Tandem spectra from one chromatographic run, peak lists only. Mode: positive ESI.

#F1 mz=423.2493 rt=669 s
peakList = [(116.9804, 55), (130.9970, 36), (143.0032, 38), (158.9956, 47), (167.0319, 28), (171.0047, 68), (172.9902, 41), (173.0120, 59), (174.9953, 56), (175.0026, 85), (177.0047, 36), (179.0076, 43), (185.0030, 34), (187.0063, 34), (189.0048, 100), (191.0036, 31), (198.0222, 33), (199.0082, 37), (199.0263, 60), (213.0429, 41), (271.1129, 30), (297.1230, 32), (301.1368, 34), (331.2390, 29), (341.1973, 66), (343.1931, 40), (377.2166, 28), (421.2379, 28)]

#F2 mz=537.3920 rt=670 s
peakList = [(111.0815, 5), (113.1313, 6), (145.0135, 4), (155.0282, 4), (158.9633, 4), (171.0488, 5), (190.8734, 4), (220.8542, 5), (264.2692, 6), (279.0700, 4), (281.0026, 4), (287.1772, 4), (301.1540, 4), (304.1124, 5), (304.9673, 4), (316.1305, 4), (318.7926, 6), (327.2240, 4), (353.1772, 4), (369.1959, 4), (381.2565, 5), (381.7981, 4), (420.4937, 5), (435.0301, 4), (498.3844, 5), (534.8707, 4), (535.3165, 24), (537.3919, 100)]

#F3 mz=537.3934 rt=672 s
peakList = [(172.8943, 4), (174.8811, 4), (183.0576, 4), (190.8712, 3), (202.9700, 4), (251.0167, 3), (256.2558, 3), (259.7967, 4), (264.2886, 3), (269.0863, 4), (282.9553, 5), (299.0535, 3), (309.2799, 3), (310.9320, 4), (311.2967, 3), (315.0006, 3), (319.0459, 5), (327.2347, 3), (337.0269, 4), (343.2369, 4), (357.0241, 4), (367.0655, 4), (399.8356, 3), (408.7828, 6), (535.3194, 17), (535.3907, 4), (535.4763, 4), (537.3916, 100)]

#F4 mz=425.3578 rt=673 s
peakList = [(116.9688, 15), (145.0206, 15), (153.0190, 14), (155.0173, 11), (158.9970, 21), (170.9928, 14), (174.0174, 17), (174.9891, 30), (176.9899, 23), (178.0001, 22), (181.0491, 13), (184.9879, 19), (185.0092, 21), (185.0477, 11), (187.0023, 15), (187.0252, 17), (189.0045, 30), (197.0706, 15), (199.0029, 14), (207.0713, 11), (213.0420, 20), (247.0643, 12), (285.1362, 14), (341.2076, 12), (343.1931, 13), (355.1711, 15), (398.2315, 11), (425.3601, 100)]

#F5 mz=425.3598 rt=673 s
peakList = [(116.9659, 19), (116.9840, 20), (126.9662, 22), (153.0184, 24), (157.0132, 23), (158.9942, 32), (160.9890, 33), (170.9946, 42), (173.0137, 19), (174.9907, 27), (176.9843, 21), (181.0500, 18), (183.0173, 21), (184.9839, 27), (185.0064, 47), (187.0074, 19), (187.0228, 28), (189.0024, 21), (199.0007, 21), (199.0273, 21), (213.0448, 33), (241.0580, 24), (243.0862, 18), (337.1673, 20), (341.1954, 26), (342.2126, 23), (359.2043, 27), (425.3596, 100)]

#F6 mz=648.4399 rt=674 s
peakList = [(117.0889, 16), (157.1017, 14), (175.0705, 9), (175.1340, 9), (186.1185, 9), (187.1275, 10), (304.2528, 9), (339.0443, 9), (371.2356, 12), (378.2237, 9), (380.2483, 10), (389.2548, 12), (429.2824, 9), (437.7792, 9), (447.2927, 9), (461.3195, 9), (496.3182, 14), (496.8257, 12), (525.8378, 9), (526.3271, 9), (554.3717, 14), (563.3679, 12), (621.4133, 9), (638.6562, 10), (645.4858, 17), (646.2842, 10), (646.4850, 20), (648.4390, 100)]

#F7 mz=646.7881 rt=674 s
peakList = [(99.0788, 41), (175.1321, 68), (180.9499, 43), (206.1342, 40), (215.1474, 38), (313.7143, 41), (315.0571, 36), (317.1635, 38), (331.2147, 46), (342.7343, 39), (343.2237, 41), (351.2227, 64), (371.2572, 48), (389.2475, 76), (409.2692, 100), (429.2881, 44), (438.2899, 80), (438.7999, 56), (439.2792, 39), (447.2958, 36), (467.3006, 86), (468.3090, 64), (476.1792, 43), (496.3167, 48), (505.3379, 39), (525.3478, 40), (583.3650, 39), (621.4080, 53)]

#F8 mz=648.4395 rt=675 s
peakList = [(99.0788, 6), (117.0888, 10), (131.0299, 6), (157.1044, 11), (313.2011, 13), (342.2202, 7), (380.2398, 19), (389.2458, 12), (400.7625, 6), (409.2670, 17), (409.7777, 8), (438.2896, 10), (438.7987, 9), (441.2923, 7), (447.2963, 14), (467.3134, 7), (467.8023, 9), (496.3242, 7), (496.3677, 6), (496.8391, 8), (505.3349, 17), (506.3310, 6), (509.4536, 7), (554.3693, 6), (563.3791, 11), (564.3900, 7), (621.4158, 8), (648.4378, 100)]

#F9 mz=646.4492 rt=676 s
peakList = [(117.0894, 44), (186.1191, 47), (233.1722, 36), (313.7038, 57), (331.2004, 31), (351.2273, 40), (371.2319, 87), (381.2535, 46), (389.2518, 79), (409.2690, 62), (437.3884, 31), (438.2906, 42), (438.7944, 29), (447.2903, 72), (448.3130, 41), (467.3112, 78), (487.3224, 30), (496.3186, 51), (505.3295, 49), (506.3316, 41), (525.8668, 36), (554.3846, 41), (561.3578, 50), (563.3661, 100), (589.4832, 28), (615.4966, 32), (621.4194, 44), (633.2678, 29)]

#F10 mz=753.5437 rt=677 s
peakList = [(127.0379, 10), (145.0542, 11), (171.0696, 11), (205.0981, 11), (227.1223, 10), (235.0021, 9), (281.1327, 10), (290.1627, 9), (291.2313, 20), (293.1534, 10), (343.2260, 10), (361.6739, 11), (421.1830, 10), (441.7767, 11), (453.2560, 10), (483.3057, 15), (484.3032, 10), (503.2020, 10), (511.3249, 16), (537.4011, 15), (607.3688, 12), (632.4324, 11), (711.3877, 10), (712.3720, 14), (750.5248, 13), (751.2405, 10), (751.4882, 10), (753.5461, 100)]

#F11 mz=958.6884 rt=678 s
peakList = [(99.0800, 26), (117.0905, 43), (157.1035, 29), (175.1316, 42), (186.1253, 34), (215.1431, 41), (233.1723, 38), (244.1716, 32), (302.2090, 24), (331.2144, 31), (389.2568, 26), (447.2975, 46), (448.2837, 29), (505.3378, 52), (563.3740, 57), (619.3921, 28), (621.4222, 75), (679.4568, 100), (680.4554, 28), (737.5173, 36), (738.5145, 28), (795.5413, 41), (796.5402, 31), (853.5823, 24), (854.5665, 25), (854.6052, 24), (911.6184, 32), (958.6778, 25)]

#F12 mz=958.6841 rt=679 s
peakList = [(99.0802, 32), (115.0738, 33), (117.0909, 91), (157.1040, 48), (157.1189, 50), (166.1280, 25), (175.1353, 54), (177.1186, 28), (186.1233, 32), (215.1415, 35), (233.1757, 32), (244.1655, 57), (313.1978, 39), (360.2464, 28), (389.2498, 45), (447.2892, 43), (505.3318, 55), (563.3760, 55), (621.4245, 56), (622.4241, 44), (679.4530, 100), (680.4545, 28), (737.4915, 75), (738.4961, 51), (795.5354, 56), (853.5892, 47), (854.5817, 28), (911.6199, 28)]

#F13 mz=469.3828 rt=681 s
peakList = [(81.0700, 9), (132.9962, 7), (144.9489, 8), (145.0212, 8), (156.9747, 7), (158.0424, 7), (174.9909, 14), (181.0248, 7), (181.0462, 11), (185.0088, 7), (187.0025, 11), (188.0450, 7), (201.0124, 7), (201.0349, 7), (203.0128, 7), (205.0825, 7), (243.0720, 7), (298.1159, 10), (322.1459, 7), (341.1721, 10), (342.1993, 8), (345.0734, 7), (367.3398, 7), (424.1498, 7), (426.2115, 9), (453.4465, 8), (466.5385, 11), (469.3845, 100)]

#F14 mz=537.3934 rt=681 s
peakList = [(143.0003, 2), (175.0144, 2), (185.0397, 2), (225.0272, 2), (248.0088, 2), (253.1786, 2), (257.0456, 2), (264.2725, 2), (280.8661, 2), (284.2985, 2), (292.0008, 2), (307.8484, 2), (312.1774, 2), (318.8010, 2), (329.1064, 2), (329.9776, 2), (334.1249, 2), (343.2223, 2), (369.2091, 3), (369.2968, 2), (371.2590, 2), (381.7846, 2), (381.8138, 2), (401.1883, 2), (439.2027, 2), (441.3047, 2), (535.3183, 7), (537.3922, 100)]

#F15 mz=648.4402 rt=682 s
peakList = [(117.0909, 5), (157.1217, 4), (215.1479, 4), (313.1967, 6), (331.2097, 5), (351.2218, 4), (371.2390, 7), (380.2538, 6), (389.2510, 6), (409.2669, 8), (409.7674, 4), (438.7895, 9), (447.2911, 7), (467.3080, 6), (487.3165, 4), (496.3271, 4), (505.3306, 9), (506.3273, 5), (525.8487, 4), (526.3469, 3), (554.3643, 3), (563.3711, 8), (583.3903, 7), (621.4139, 9), (622.4156, 6), (641.4295, 4), (645.4896, 5), (648.4395, 100)]

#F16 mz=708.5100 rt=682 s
peakList = [(196.0384, 8), (291.2303, 9), (292.2423, 9), (293.1875, 9), (363.1838, 7), (384.1380, 7), (439.2033, 18), (439.2860, 10), (440.2102, 12), (495.2655, 69), (496.2708, 12), (497.2703, 10), (509.3966, 9), (551.3248, 100), (552.3293, 68), (557.3898, 7), (587.9879, 7), (607.3873, 91), (608.3942, 40), (609.3832, 16), (648.4539, 7), (648.7627, 7), (649.4211, 8), (663.4509, 86), (664.4589, 46), (665.4625, 10), (705.4705, 8), (706.4680, 8)]

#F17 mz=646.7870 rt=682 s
peakList = [(117.0914, 53), (175.1331, 50), (291.2170, 35), (313.1978, 53), (322.1970, 38), (331.2028, 49), (342.2249, 34), (389.2504, 49), (400.2679, 38), (409.2668, 96), (438.2858, 36), (439.2865, 35), (447.2902, 88), (448.3020, 50), (467.3067, 88), (467.8048, 40), (495.3129, 40), (503.3165, 39), (505.3301, 94), (506.3254, 42), (525.3362, 38), (554.3746, 48), (563.3740, 100), (564.3754, 40), (574.3787, 34), (603.4004, 37), (621.4152, 60), (623.2086, 34)]

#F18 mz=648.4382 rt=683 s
peakList = [(117.0901, 4), (174.0715, 4), (197.1113, 3), (273.1849, 3), (313.1968, 3), (322.2120, 3), (332.2055, 3), (342.2229, 3), (351.2263, 4), (371.2379, 3), (380.2487, 6), (380.7455, 4), (389.2509, 11), (409.2698, 7), (429.2854, 3), (438.2846, 5), (445.2776, 3), (447.2885, 9), (467.8177, 4), (496.3308, 6), (504.3137, 4), (505.3343, 7), (525.3470, 5), (563.3760, 7), (583.3879, 3), (621.4167, 6), (646.4894, 5), (648.4393, 100)]

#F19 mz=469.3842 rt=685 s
peakList = [(85.1028, 6), (119.0896, 9), (140.9916, 7), (153.0226, 8), (156.9820, 7), (157.0219, 8), (167.0275, 7), (168.0490, 8), (183.0510, 6), (184.9835, 14), (185.0117, 15), (185.8869, 7), (187.0079, 10), (189.0070, 10), (192.0346, 8), (198.9982, 8), (199.0237, 11), (203.0323, 6), (214.2489, 7), (234.0035, 7), (258.1078, 8), (299.2666, 7), (313.6895, 6), (343.8263, 7), (429.2822, 8), (443.0600, 6), (466.5269, 9), (469.3843, 100)]

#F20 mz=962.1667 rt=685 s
peakList = [(101.0971, 2), (117.0910, 5), (157.1007, 3), (157.1220, 6), (175.1338, 3), (206.1438, 3), (215.1615, 3), (233.1806, 2), (389.2484, 5), (390.2514, 2), (447.2848, 8), (448.2938, 5), (505.3307, 5), (563.3724, 5), (621.4153, 4), (679.4518, 4), (737.4975, 5), (738.5146, 2), (795.5426, 4), (796.5430, 2), (853.5848, 4), (854.5804, 2), (911.6166, 3), (959.1729, 2), (959.6733, 2), (960.5362, 2), (960.6643, 100), (962.1642, 22)]

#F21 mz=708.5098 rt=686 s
peakList = [(117.9599, 4), (229.9618, 4), (291.2742, 3), (359.7936, 3), (383.1431, 3), (416.7073, 3), (439.1997, 24), (439.2774, 3), (440.2026, 5), (495.2627, 79), (496.2650, 21), (497.2678, 6), (551.3267, 100), (552.3295, 45), (553.3288, 5), (575.4629, 8), (607.3878, 83), (608.3945, 41), (609.3942, 7), (609.5631, 3), (648.7673, 3), (663.4507, 72), (663.5647, 3), (664.4554, 42), (664.6068, 3), (665.4603, 8), (666.4518, 4), (708.5011, 6)]

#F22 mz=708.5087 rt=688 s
peakList = [(291.2222, 3), (299.2563, 3), (383.1349, 6), (439.2042, 15), (440.2034, 7), (495.2006, 3), (495.2639, 67), (496.2650, 26), (496.3982, 3), (497.2682, 5), (538.2455, 3), (551.3260, 100), (551.4149, 6), (552.3284, 30), (553.3361, 10), (554.3370, 4), (575.4635, 6), (607.3909, 68), (608.3899, 43), (609.3922, 8), (648.4535, 3), (649.0965, 3), (663.3217, 4), (663.4510, 55), (664.4547, 25), (665.4536, 7), (687.4984, 4), (708.5067, 6)]

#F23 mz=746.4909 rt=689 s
peakList = [(84.0436, 20), (84.0590, 7), (189.1013, 7), (197.0815, 8), (286.3423, 11), (428.0105, 8), (439.2021, 13), (439.3024, 8), (440.2002, 11), (440.2348, 7), (495.2634, 51), (496.2623, 35), (497.2757, 16), (551.3292, 100), (552.3298, 40), (553.3322, 10), (575.4596, 9), (575.5510, 7), (576.4668, 11), (607.3919, 71), (608.0722, 9), (608.3936, 37), (609.3882, 9), (625.3984, 7), (659.7596, 7), (663.4536, 58), (664.2847, 9), (664.4598, 28)]

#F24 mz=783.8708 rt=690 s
peakList = [(124.0859, 20), (138.0567, 13), (215.1453, 20), (233.1733, 17), (342.2248, 24), (380.7498, 22), (381.7533, 19), (389.2491, 19), (409.7729, 20), (438.2848, 28), (438.7916, 35), (447.2924, 24), (467.3006, 18), (496.3253, 25), (496.8372, 14), (505.3351, 15), (553.8519, 18), (554.8615, 24), (554.9330, 13), (555.3780, 12), (561.3666, 19), (583.8949, 16), (621.4169, 24), (663.4347, 18), (664.4358, 18), (679.4478, 23), (737.4956, 22), (783.8723, 100)]

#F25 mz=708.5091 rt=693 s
peakList = [(383.1399, 3), (439.2007, 14), (440.2002, 6), (495.2639, 79), (496.2656, 19), (497.2661, 6), (551.3267, 88), (552.3289, 34), (553.3359, 8), (607.3895, 100), (608.3925, 46), (609.3922, 12), (663.4508, 87), (664.4550, 40), (665.4558, 11), (708.5046, 4)]

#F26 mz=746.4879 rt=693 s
peakList = [(84.0462, 6), (87.0890, 2), (383.1452, 2), (439.2032, 14), (440.1978, 3), (495.2638, 69), (496.2673, 23), (496.3614, 2), (497.2719, 6), (551.3267, 87), (551.4664, 2), (552.3307, 32), (553.3284, 4), (607.3880, 100), (607.4647, 2), (608.3926, 34), (609.3926, 14), (610.3994, 2), (663.4526, 79), (664.4551, 38), (665.4606, 10)]

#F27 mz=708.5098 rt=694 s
peakList = [(383.1331, 3), (439.2001, 12), (440.2058, 4), (495.2647, 82), (496.2681, 26), (497.2717, 5), (551.3265, 96), (552.3296, 39), (553.3308, 8), (607.3881, 100), (608.3918, 46), (609.3956, 11), (610.3993, 2), (663.4515, 78), (664.4535, 44), (665.4584, 12), (706.4665, 2), (708.5086, 5)]

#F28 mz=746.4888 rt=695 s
peakList = [(83.0560, 3), (84.0436, 17), (86.1125, 3), (87.0572, 3), (132.0876, 3), (307.1014, 3), (363.1709, 4), (383.1390, 4), (439.2008, 14), (440.2156, 5), (494.7432, 3), (495.2649, 89), (496.2665, 44), (497.2781, 4), (551.3257, 100), (552.2532, 3), (552.3307, 41), (553.3339, 11), (554.3465, 3), (607.3882, 82), (607.4753, 3), (607.5460, 3), (608.3914, 29), (609.3986, 9), (663.4536, 60), (664.4521, 29), (665.4545, 6), (685.4303, 3)]

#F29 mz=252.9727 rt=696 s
peakList = [(74.9475, 13), (76.9325, 9), (94.0648, 7), (115.9653, 56), (116.9689, 10), (117.9605, 100), (118.9691, 12), (119.9530, 22), (125.9603, 11), (133.9741, 11), (135.9668, 8), (137.9633, 9), (146.0565, 9), (153.0767, 7), (153.1308, 10), (158.9808, 7), (160.1131, 8), (161.0905, 8), (173.0851, 9), (176.9850, 8), (178.0683, 9), (185.0099, 7), (185.0775, 7), (213.0867, 10), (231.9041, 9), (237.9885, 8), (238.0989, 8), (251.1867, 8)]

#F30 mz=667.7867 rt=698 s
peakList = [(149.0286, 6), (234.1920, 6), (313.1942, 7), (327.2334, 6), (341.1995, 8), (351.7181, 12), (371.7490, 6), (389.2473, 10), (390.2549, 7), (391.2783, 6), (400.7580, 7), (408.2578, 10), (409.2617, 11), (409.3067, 7), (447.2830, 11), (467.3077, 12), (496.3225, 7), (496.8312, 7), (505.3320, 10), (516.3328, 6), (525.8425, 8), (526.8329, 6), (563.3646, 9), (564.4067, 6), (603.4039, 9), (621.4225, 11), (622.0160, 8), (667.7839, 100)]

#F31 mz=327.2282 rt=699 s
peakList = [(115.9659, 9), (116.9724, 11), (119.9598, 7), (128.9641, 10), (162.9862, 11), (192.8743, 12), (202.8651, 10), (210.8835, 11), (215.8882, 27), (216.8907, 14), (217.8855, 9), (220.8699, 13), (221.8682, 11), (222.8656, 8), (230.8665, 13), (230.8919, 11), (232.8532, 14), (233.8961, 32), (234.9039, 12), (238.8770, 19), (240.8751, 8), (243.8796, 16), (245.8824, 14), (251.9083, 9), (261.8951, 10), (263.0425, 10), (325.2166, 9), (327.2296, 100)]

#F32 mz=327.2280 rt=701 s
peakList = [(115.9625, 12), (116.9737, 10), (192.8698, 10), (199.8900, 7), (202.8732, 9), (210.8836, 7), (212.8768, 14), (215.8887, 16), (216.8853, 6), (217.8867, 10), (220.8668, 7), (230.8683, 17), (233.9009, 16), (234.8976, 8), (235.8923, 17), (237.8893, 8), (238.8788, 9), (240.8707, 6), (241.8740, 7), (243.8774, 15), (243.9021, 6), (251.9143, 6), (253.9082, 6), (256.8879, 11), (261.8956, 6), (307.2311, 7), (325.2104, 13), (327.2273, 100)]

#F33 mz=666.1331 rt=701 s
peakList = [(117.0915, 73), (157.1247, 52), (233.1725, 50), (313.1972, 63), (342.2173, 41), (351.2246, 52), (380.2451, 100), (380.7499, 39), (389.2498, 59), (400.2712, 46), (409.2617, 63), (409.7724, 49), (438.2833, 49), (447.2923, 62), (467.3114, 47), (496.3336, 46), (503.3239, 37), (505.3301, 73), (525.3398, 54), (552.3206, 46), (554.8653, 37), (563.3674, 67), (621.4090, 38), (621.4709, 39), (622.4224, 66), (641.9250, 40), (648.1395, 39), (663.5830, 59)]

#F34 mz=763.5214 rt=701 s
peakList = [(101.0714, 6), (149.1330, 6), (165.1063, 6), (200.1479, 5), (203.0917, 5), (210.0480, 6), (221.0255, 5), (244.0645, 6), (253.1942, 6), (261.1311, 6), (272.0992, 4), (290.1828, 6), (299.2562, 5), (310.2067, 5), (379.1284, 5), (394.2034, 6), (397.7118, 6), (437.1925, 8), (451.3533, 7), (458.0758, 6), (478.3239, 5), (563.4709, 5), (599.3298, 5), (679.2932, 5), (695.4431, 6), (711.1623, 6), (717.5088, 5), (763.5233, 100)]

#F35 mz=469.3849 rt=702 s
peakList = [(132.9938, 7), (140.0719, 7), (170.9884, 7), (172.9857, 6), (174.9836, 6), (193.0550, 6), (194.0534, 6), (197.0693, 8), (200.9981, 6), (201.0939, 6), (211.0315, 6), (213.0867, 8), (215.0352, 7), (225.0451, 8), (239.0609, 7), (253.0774, 6), (255.0892, 6), (260.1748, 6), (298.0195, 6), (325.2068, 6), (337.1575, 6), (339.1831, 6), (340.1882, 8), (343.1631, 7), (401.1879, 6), (466.5415, 10), (467.3498, 7), (469.3842, 100)]

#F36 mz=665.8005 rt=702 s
peakList = [(115.0730, 38), (175.1308, 33), (186.1248, 29), (313.1990, 70), (331.2046, 27), (351.2183, 46), (371.2380, 28), (371.7373, 33), (380.2442, 69), (408.7592, 35), (409.2693, 85), (409.7683, 36), (429.2794, 39), (438.2872, 50), (438.7940, 29), (447.2894, 66), (448.2922, 35), (467.3041, 60), (496.3249, 57), (505.3283, 69), (506.3473, 29), (524.3375, 29), (563.3755, 100), (564.3729, 30), (603.3979, 32), (612.9259, 28), (621.4154, 51), (663.5905, 55)]

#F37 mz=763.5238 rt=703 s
peakList = [(101.0682, 7), (102.0707, 9), (120.0893, 7), (179.0295, 6), (229.1003, 6), (233.1800, 5), (237.1457, 5), (260.1009, 5), (290.1623, 5), (309.1746, 6), (349.1691, 5), (373.1759, 6), (374.1826, 5), (382.1298, 6), (437.1790, 5), (438.1847, 5), (461.2461, 6), (467.2807, 7), (473.1816, 5), (497.2351, 6), (586.8547, 5), (619.5063, 5), (620.3427, 6), (623.0289, 5), (677.8688, 6), (717.5211, 5), (761.6210, 5), (763.5229, 100)]

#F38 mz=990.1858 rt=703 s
peakList = [(97.0786, 4), (99.0800, 7), (101.0970, 5), (117.0919, 9), (157.1027, 6), (175.1337, 11), (186.1198, 10), (206.1387, 6), (233.1727, 6), (235.1602, 7), (264.1798, 4), (351.2370, 5), (389.2501, 11), (447.2903, 10), (448.2881, 7), (505.3317, 9), (563.3737, 6), (621.4313, 7), (622.4187, 5), (679.4611, 7), (680.4681, 5), (737.5090, 6), (738.5015, 6), (795.5348, 8), (796.5488, 6), (911.6056, 4), (969.6635, 4), (990.1846, 100)]

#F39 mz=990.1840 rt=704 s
peakList = [(115.0749, 6), (117.0936, 9), (157.0988, 4), (157.1264, 6), (159.1401, 6), (175.1324, 9), (186.1211, 6), (206.1398, 6), (215.1408, 8), (273.1791, 5), (429.2832, 4), (447.2873, 10), (505.3396, 6), (563.3776, 9), (564.3785, 6), (621.4151, 6), (679.4528, 10), (680.4752, 5), (737.4835, 6), (739.4955, 6), (795.5411, 8), (853.5813, 8), (854.6258, 5), (911.6193, 6), (912.6224, 5), (969.6677, 4), (988.6796, 6), (990.1862, 100)]

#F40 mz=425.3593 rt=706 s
peakList = [(78.8993, 13), (118.9637, 21), (131.0009, 19), (158.9933, 26), (168.9881, 13), (169.0416, 14), (170.9943, 39), (172.9893, 23), (173.0102, 26), (174.9922, 36), (181.0538, 27), (185.0025, 18), (186.9767, 14), (189.0082, 26), (195.0682, 19), (199.0285, 18), (201.0192, 17), (203.0201, 25), (207.0596, 15), (229.0793, 13), (237.2467, 13), (272.2614, 14), (283.1222, 16), (313.1438, 13), (341.1913, 24), (361.2101, 16), (379.2150, 15), (425.3593, 100)]

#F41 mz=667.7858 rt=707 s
peakList = [(117.0917, 3), (175.1326, 4), (186.1227, 4), (215.1449, 3), (313.1983, 4), (351.2228, 4), (380.2475, 7), (389.2478, 6), (390.2561, 3), (409.2632, 5), (409.7688, 6), (410.2712, 4), (438.2836, 4), (438.7865, 4), (447.2886, 10), (467.3033, 5), (487.3221, 4), (495.8201, 3), (496.3291, 3), (496.8299, 3), (505.3257, 7), (525.3414, 3), (545.3611, 4), (554.8575, 3), (563.3759, 7), (621.4144, 5), (622.4127, 3), (667.7853, 100)]

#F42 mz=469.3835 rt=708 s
peakList = [(77.0441, 10), (107.0501, 10), (140.0701, 12), (157.0175, 15), (165.1011, 9), (167.0017, 8), (169.0196, 8), (185.0095, 11), (186.1063, 9), (187.1109, 8), (198.9965, 11), (199.0795, 11), (203.0236, 10), (209.0866, 9), (213.0301, 9), (227.0530, 11), (227.1878, 10), (243.0717, 8), (269.1120, 8), (270.0748, 10), (277.1105, 10), (329.1721, 8), (337.1525, 12), (339.1817, 18), (359.1806, 11), (375.2446, 11), (466.5435, 14), (469.3828, 100)]

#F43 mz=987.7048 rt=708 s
peakList = [(99.0806, 31), (115.0748, 47), (117.0929, 77), (157.1034, 50), (157.1232, 57), (175.1338, 100), (186.1255, 66), (206.1354, 39), (215.1430, 44), (233.1754, 59), (244.1670, 44), (291.2253, 34), (389.2462, 56), (447.2883, 68), (505.3367, 74), (563.3738, 55), (564.3777, 31), (621.4220, 39), (622.4251, 34), (679.4520, 63), (737.4995, 87), (790.5891, 50), (795.5363, 62), (796.5416, 92), (853.5798, 62), (854.5718, 31), (911.6274, 41), (971.6675, 38)]

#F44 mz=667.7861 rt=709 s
peakList = [(99.0815, 3), (117.0899, 10), (313.1984, 4), (331.2067, 4), (343.2169, 4), (351.2243, 5), (380.2447, 8), (389.2471, 6), (409.2669, 5), (409.7703, 5), (410.2678, 3), (438.2888, 10), (439.2863, 3), (447.2897, 6), (448.2963, 4), (466.3043, 3), (467.3041, 9), (496.3318, 4), (496.8187, 3), (505.3304, 6), (516.3459, 4), (545.8635, 4), (554.8738, 5), (563.3696, 6), (583.3947, 3), (621.4193, 6), (622.4241, 3), (667.7872, 100)]

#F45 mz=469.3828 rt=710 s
peakList = [(89.0590, 11), (90.9769, 12), (102.9703, 9), (137.1332, 8), (148.9678, 8), (158.9850, 8), (165.0244, 9), (173.0325, 8), (174.9991, 8), (184.9876, 9), (185.0096, 18), (189.1037, 9), (190.9999, 14), (201.0289, 9), (202.0419, 10), (203.0224, 9), (212.2400, 9), (227.0379, 10), (245.1430, 8), (287.1834, 8), (299.1320, 9), (323.1343, 10), (337.1659, 11), (341.9817, 10), (382.9538, 11), (466.5353, 12), (467.5243, 10), (469.3853, 100)]

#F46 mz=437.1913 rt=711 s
peakList = [(100.9611, 16), (109.1000, 13), (140.0724, 14), (140.9844, 17), (160.9930, 19), (171.0017, 20), (173.0173, 16), (174.9885, 15), (175.1149, 16), (185.0096, 21), (193.1599, 15), (199.1451, 13), (200.9866, 13), (203.0406, 14), (204.0359, 15), (211.0313, 13), (213.0393, 13), (215.0213, 13), (238.9981, 14), (246.2273, 14), (267.1076, 31), (303.0988, 15), (315.1695, 13), (375.1983, 13), (389.3088, 22), (397.1289, 14), (397.2715, 13), (437.1905, 100)]

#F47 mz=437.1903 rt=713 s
peakList = [(104.0604, 9), (141.0205, 9), (143.0144, 9), (156.9738, 9), (159.0149, 11), (166.9761, 9), (169.0579, 11), (170.9914, 9), (174.9861, 8), (177.0061, 12), (187.0205, 10), (191.0188, 9), (198.9966, 9), (201.0629, 10), (201.8726, 9), (213.0402, 11), (213.0887, 11), (215.2479, 10), (229.0463, 9), (243.0779, 9), (313.1714, 15), (331.1795, 13), (348.1742, 10), (349.1281, 10), (350.1837, 9), (366.1746, 10), (435.2848, 14), (437.1947, 100)]

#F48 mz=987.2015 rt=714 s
peakList = [(115.0783, 64), (117.0888, 77), (133.0900, 34), (157.1029, 73), (177.1188, 33), (186.1268, 55), (215.1502, 63), (233.1747, 46), (244.1655, 93), (273.2105, 45), (320.7342, 37), (331.2232, 53), (389.2450, 41), (447.2841, 32), (503.3031, 39), (505.3386, 95), (563.3704, 52), (564.3788, 50), (621.4151, 100), (678.4461, 32), (679.4597, 66), (680.4588, 46), (737.5027, 75), (738.5610, 33), (795.5469, 97), (796.5266, 35), (853.5906, 93), (911.6230, 43)]

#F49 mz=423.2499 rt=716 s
peakList = [(115.9624, 60), (116.9903, 56), (146.9800, 50), (153.0248, 57), (156.1785, 45), (158.9930, 86), (160.9919, 49), (165.0168, 45), (170.9946, 44), (171.0346, 54), (173.0156, 56), (174.9849, 56), (184.9826, 100), (185.0098, 67), (187.0065, 44), (189.0037, 56), (198.9959, 50), (199.0249, 64), (201.0656, 50), (205.0538, 70), (208.0418, 42), (213.0428, 63), (231.0526, 43), (255.0940, 45), (321.1452, 53), (359.2058, 75), (377.2686, 45), (421.2221, 44)]

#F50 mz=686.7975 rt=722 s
peakList = [(115.0768, 8), (157.1063, 8), (195.0068, 8), (262.1210, 7), (322.1980, 8), (331.2013, 10), (342.7208, 12), (351.7158, 9), (371.2368, 11), (380.2503, 13), (387.2273, 12), (389.2459, 14), (438.7685, 8), (467.3077, 17), (467.8147, 8), (525.3581, 11), (525.8417, 13), (552.3644, 9), (563.3716, 9), (564.3862, 9), (622.4014, 8), (623.4322, 8), (662.4434, 8), (679.4597, 8), (680.4672, 14), (684.4308, 9), (684.4866, 10), (686.7963, 100)]

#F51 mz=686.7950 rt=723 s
peakList = [(99.0824, 9), (120.9631, 9), (157.1262, 11), (164.0055, 9), (322.1964, 9), (371.2463, 12), (372.2506, 14), (380.2458, 12), (389.2455, 19), (390.2747, 9), (409.2563, 13), (409.7643, 13), (447.2893, 11), (448.2872, 12), (467.3060, 16), (505.3335, 9), (525.8561, 12), (526.8548, 14), (563.3981, 9), (564.3553, 13), (621.4134, 10), (622.7702, 10), (641.4368, 16), (648.7710, 10), (662.4926, 10), (679.4583, 20), (686.7951, 100)]

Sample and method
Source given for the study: environmental samples
Mass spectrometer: maXis
Preparation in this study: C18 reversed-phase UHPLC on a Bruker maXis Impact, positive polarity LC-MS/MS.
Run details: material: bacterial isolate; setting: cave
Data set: Cave Bacteria Metabolic Profiling
MassIVE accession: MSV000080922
